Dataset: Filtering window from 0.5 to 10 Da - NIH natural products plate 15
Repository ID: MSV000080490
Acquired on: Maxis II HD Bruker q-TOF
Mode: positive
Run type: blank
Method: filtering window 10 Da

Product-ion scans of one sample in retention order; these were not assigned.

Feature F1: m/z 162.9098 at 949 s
96.9391 (8), 99.9468 (7), 109.0941 (6), 113.0579 (6), 115.9611 (37), 116.9720 (38), 117.9598 (14), 119.9598 (16), 121.0762 (11), 124.0857 (10), 143.9664 (11), 144.0722 (9), 150.0650 (6), 153.0235 (6), 155.9712 (6), 158.0943 (16), 158.1556 (100), 162.9076 (16)

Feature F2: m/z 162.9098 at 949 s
79.0195 (7), 101.0016 (14), 102.0909 (12), 107.9717 (8), 115.9647 (9), 116.9729 (18), 126.9811 (7), 148.0915 (7), 148.9615 (12), 153.9566 (10), 153.9641 (15), 153.9740 (14), 158.0843 (11), 158.1535 (100), 159.1000 (8), 161.0661 (10), 161.0980 (10), 162.9065 (14)

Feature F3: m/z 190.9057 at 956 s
75.0263 (23), 116.9524 (100), 117.9562 (59), 118.9524 (40), 118.9676 (22), 119.9535 (31), 119.9746 (31), 123.0691 (31), 127.0906 (20), 128.1036 (23), 134.9727 (22), 145.9532 (80), 152.9506 (22), 155.9790 (25), 163.1215 (20), 163.9412 (23), 163.9639 (41), 167.0720 (25)

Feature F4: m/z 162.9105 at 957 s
80.9493 (7), 101.0027 (8), 115.9667 (6), 116.9734 (10), 117.9576 (9), 122.0872 (7), 124.0829 (12), 128.9512 (6), 133.9785 (10), 142.9645 (6), 144.0599 (7), 158.0952 (10), 158.1545 (100), 159.0620 (6), 159.0817 (8), 159.1266 (6), 159.1603 (18), 162.9069 (6)

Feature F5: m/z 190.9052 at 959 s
115.9617 (25), 116.9520 (100), 117.9604 (22), 118.9491 (21), 119.9748 (23), 123.9650 (16), 134.9615 (30), 135.0458 (16), 145.9557 (67), 150.0868 (15), 150.9487 (23), 154.9374 (21), 154.9649 (27), 163.1160 (26), 163.9673 (42), 170.1140 (20), 189.0484 (15), 189.1150 (20)

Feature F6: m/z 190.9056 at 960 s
80.9483 (30), 116.9518 (100), 117.9578 (43), 118.0827 (27), 118.9689 (37), 120.9829 (22), 121.9631 (34), 134.9629 (60), 135.0454 (39), 141.9834 (27), 145.1036 (50), 145.9551 (99), 152.9322 (25), 163.9646 (35), 169.9515 (25), 188.1200 (24), 189.1151 (30), 189.1194 (46)

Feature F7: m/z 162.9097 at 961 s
98.9623 (13), 100.9727 (11), 102.0919 (11), 102.9963 (15), 103.0407 (12), 116.9600 (17), 117.9587 (30), 124.0855 (58), 125.9581 (12), 132.9682 (20), 133.9792 (19), 147.9245 (10), 148.9592 (22), 157.1025 (11), 158.1012 (16), 158.1540 (100), 159.1557 (30), 162.9132 (29)

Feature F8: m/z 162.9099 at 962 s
90.9737 (11), 101.0059 (8), 102.0950 (11), 115.9519 (8), 116.9523 (7), 116.9685 (9), 124.0882 (40), 125.0787 (17), 126.0730 (6), 132.9622 (11), 147.0864 (11), 150.9607 (10), 152.9659 (9), 158.1539 (100), 159.0663 (7), 159.0896 (6), 159.1573 (10), 162.9060 (21)

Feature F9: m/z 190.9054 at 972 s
116.9519 (100), 117.9576 (85), 118.9655 (62), 134.9645 (62), 135.0383 (34), 144.9563 (33), 145.1068 (30), 145.9516 (82), 146.9520 (33), 150.9593 (41), 154.9690 (60), 155.9768 (51), 163.1157 (43), 163.9687 (73), 167.0706 (48), 167.0802 (45), 170.0851 (33), 187.0968 (62)

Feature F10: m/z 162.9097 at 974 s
60.0552 (6), 90.9810 (17), 102.0918 (21), 114.9588 (7), 115.9634 (22), 116.9769 (6), 117.9603 (17), 118.9696 (6), 119.9566 (9), 124.0857 (21), 128.9486 (7), 130.9473 (8), 146.9545 (6), 149.1127 (6), 158.1550 (100), 159.1541 (14), 160.0875 (9), 161.0943 (9)

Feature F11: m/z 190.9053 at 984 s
116.9511 (100), 117.9583 (43), 118.9670 (32), 119.9794 (50), 121.9691 (27), 133.9716 (29), 135.0465 (32), 135.9691 (36), 143.9548 (37), 144.9782 (25), 145.9522 (91), 149.9635 (41), 150.9561 (74), 151.9428 (34), 155.9766 (40), 163.1128 (25), 163.9668 (43), 186.1010 (41)

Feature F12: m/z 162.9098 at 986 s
86.0984 (6), 96.0312 (6), 101.0020 (14), 115.9651 (22), 116.9535 (6), 116.9706 (7), 118.9664 (15), 123.0742 (9), 124.0852 (7), 148.9619 (15), 158.0753 (13), 158.0934 (18), 158.1544 (100), 159.1557 (10), 160.1399 (13), 161.0802 (6), 161.1059 (9), 162.9073 (21)

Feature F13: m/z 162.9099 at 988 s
98.9577 (8), 102.0949 (17), 105.0309 (7), 114.9555 (12), 115.9639 (15), 116.0729 (7), 116.9754 (7), 117.9595 (16), 124.0876 (22), 125.0702 (7), 125.0771 (10), 126.9777 (7), 133.9767 (11), 136.9902 (9), 152.9558 (9), 158.1543 (100), 159.1552 (23), 160.9514 (11)

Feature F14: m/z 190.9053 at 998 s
116.9507 (100), 117.9588 (75), 118.9626 (21), 119.9793 (26), 121.0764 (18), 134.9621 (24), 143.9592 (19), 145.9543 (77), 147.9555 (28), 148.9646 (21), 149.0851 (21), 163.9633 (57), 167.0700 (25), 170.1148 (19), 186.1853 (25), 186.2191 (24), 187.0930 (35), 189.1165 (28)

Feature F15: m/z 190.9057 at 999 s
114.0965 (25), 114.9525 (25), 116.9524 (77), 117.9576 (100), 118.9467 (52), 118.9700 (42), 119.9738 (24), 120.9502 (40), 121.0821 (27), 134.9614 (33), 136.0738 (27), 144.9608 (30), 145.9520 (91), 150.9577 (42), 163.9655 (46), 167.0737 (32), 187.0978 (33), 190.9036 (40)

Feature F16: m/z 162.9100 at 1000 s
80.9513 (5), 102.0897 (7), 114.9558 (7), 115.9642 (13), 116.9722 (17), 117.9609 (9), 120.0771 (6), 124.0873 (19), 125.0819 (6), 135.9683 (5), 143.9615 (6), 147.9901 (6), 148.9599 (10), 152.9561 (6), 158.0963 (10), 158.1549 (100), 159.1534 (10), 160.9545 (5)

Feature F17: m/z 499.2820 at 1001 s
80.9484 (7), 90.9746 (10), 152.9982 (9), 162.9119 (11), 184.8890 (15), 190.9034 (13), 253.0401 (21), 284.8128 (53), 285.8078 (11), 309.1064 (31), 365.1685 (100), 366.1708 (39), 421.2292 (47), 422.2307 (18), 455.3214 (9), 476.4009 (7), 477.2944 (17), 497.3908 (9)

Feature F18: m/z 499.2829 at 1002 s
190.9022 (7), 253.0426 (18), 284.8159 (15), 285.8155 (5), 309.1029 (31), 310.1102 (7), 365.1671 (100), 366.1718 (32), 367.1774 (6), 421.2283 (40), 422.2340 (28), 455.3155 (6), 477.2903 (15), 478.3015 (7)

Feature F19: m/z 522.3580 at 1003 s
147.1185 (3), 162.9058 (2), 184.8888 (4), 190.9015 (26), 191.9020 (2), 253.0401 (16), 254.0484 (2), 309.1048 (40), 310.1062 (7), 365.1660 (100), 366.1711 (25), 383.1727 (4), 421.2291 (42), 422.2325 (11), 477.2915 (10)

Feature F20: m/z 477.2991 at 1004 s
121.0142 (4), 147.1213 (7), 153.0048 (3), 223.1171 (4), 239.1180 (3), 253.0420 (28), 254.0484 (5), 309.1043 (66), 310.1110 (9), 311.1062 (3), 363.1653 (3), 365.1652 (100), 366.1688 (27), 383.1769 (4), 391.2970 (5), 421.2272 (24), 422.2314 (5), 475.3978 (14)

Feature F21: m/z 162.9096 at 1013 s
79.0219 (6), 80.9480 (7), 83.0581 (6), 90.9758 (14), 91.0580 (6), 101.0039 (7), 102.0895 (6), 114.9575 (9), 115.9634 (9), 116.9708 (11), 117.9590 (17), 118.9678 (7), 124.0879 (12), 143.9598 (10), 148.9564 (8), 148.9727 (6), 158.1536 (100), 159.1580 (6)

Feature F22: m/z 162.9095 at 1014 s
90.9764 (14), 102.0918 (13), 114.9579 (16), 115.9630 (14), 116.9546 (15), 116.9720 (12), 117.0557 (8), 117.9606 (16), 118.9587 (9), 124.0852 (26), 125.0842 (14), 126.9675 (11), 135.9784 (7), 150.9561 (14), 158.0985 (13), 158.1563 (100), 159.1158 (11), 159.1603 (12)

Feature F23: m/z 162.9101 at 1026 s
90.9779 (22), 102.0907 (16), 115.9651 (7), 116.9717 (10), 117.9606 (13), 124.0891 (5), 126.1005 (5), 133.9709 (4), 135.9710 (9), 148.0900 (7), 148.9624 (12), 149.0217 (4), 158.0776 (4), 158.1544 (100), 159.0898 (6), 159.1577 (8), 161.0842 (6), 161.0956 (6)

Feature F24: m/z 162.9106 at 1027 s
90.9763 (11), 102.0897 (19), 116.0746 (5), 116.9727 (10), 117.9594 (19), 121.9600 (5), 124.0863 (23), 132.9673 (5), 133.9783 (5), 143.9678 (6), 147.0856 (5), 148.9708 (7), 150.9590 (6), 158.1540 (100), 159.1566 (14), 160.0811 (5), 160.9613 (5), 162.9080 (26)

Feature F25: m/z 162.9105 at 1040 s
90.9766 (25), 102.0912 (15), 114.9563 (8), 115.9648 (21), 116.0670 (8), 116.9567 (10), 116.9642 (11), 117.9581 (10), 124.0888 (28), 127.9743 (9), 132.9653 (7), 135.9691 (8), 148.0879 (10), 148.9628 (11), 157.0888 (7), 158.1532 (100), 159.1586 (8), 162.9124 (9)

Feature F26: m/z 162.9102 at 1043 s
79.0222 (7), 90.9762 (24), 114.9544 (7), 116.9709 (9), 117.9587 (10), 118.9537 (5), 118.9601 (8), 124.0904 (18), 125.0594 (6), 126.9651 (5), 128.9672 (9), 133.9662 (5), 143.9580 (9), 144.0103 (6), 148.9597 (12), 158.1546 (100), 159.1563 (9), 162.9083 (11)

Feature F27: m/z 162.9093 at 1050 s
80.0210 (5), 90.9752 (14), 102.0911 (6), 114.9607 (8), 115.9646 (10), 116.9711 (7), 117.9576 (9), 117.9841 (9), 124.0854 (11), 126.9768 (4), 132.9687 (8), 133.9745 (11), 134.9606 (5), 143.9681 (5), 148.9585 (10), 149.0738 (5), 158.1542 (100), 160.9761 (5)

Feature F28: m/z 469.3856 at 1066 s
80.9490 (13), 90.9771 (5), 104.9696 (16), 115.9624 (6), 117.9607 (8), 132.9864 (12), 153.0590 (7), 156.9846 (5), 162.9960 (13), 181.9471 (8), 185.0805 (5), 190.9013 (17), 239.1522 (7), 287.1753 (100), 288.1759 (14), 305.1768 (6), 426.7951 (6), 467.3647 (5)

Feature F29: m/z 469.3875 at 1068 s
80.9461 (6), 82.9895 (6), 104.9703 (21), 132.9855 (9), 133.0883 (11), 136.0777 (5), 163.0021 (12), 177.0192 (6), 190.8997 (18), 221.0961 (6), 223.1164 (10), 239.1128 (7), 284.8119 (5), 287.1736 (100), 287.2369 (6), 288.1775 (13), 363.7939 (6), 467.3664 (6)

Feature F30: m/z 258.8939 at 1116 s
90.9768 (100), 115.9646 (7), 143.9612 (6), 145.9547 (6), 151.9961 (6), 175.9991 (13), 184.9734 (6), 194.0099 (20), 196.0090 (6), 198.9550 (7), 215.9812 (6), 219.9892 (29), 221.9816 (6), 238.0030 (26), 239.9953 (15), 243.8849 (7), 256.2655 (7), 257.1336 (39)
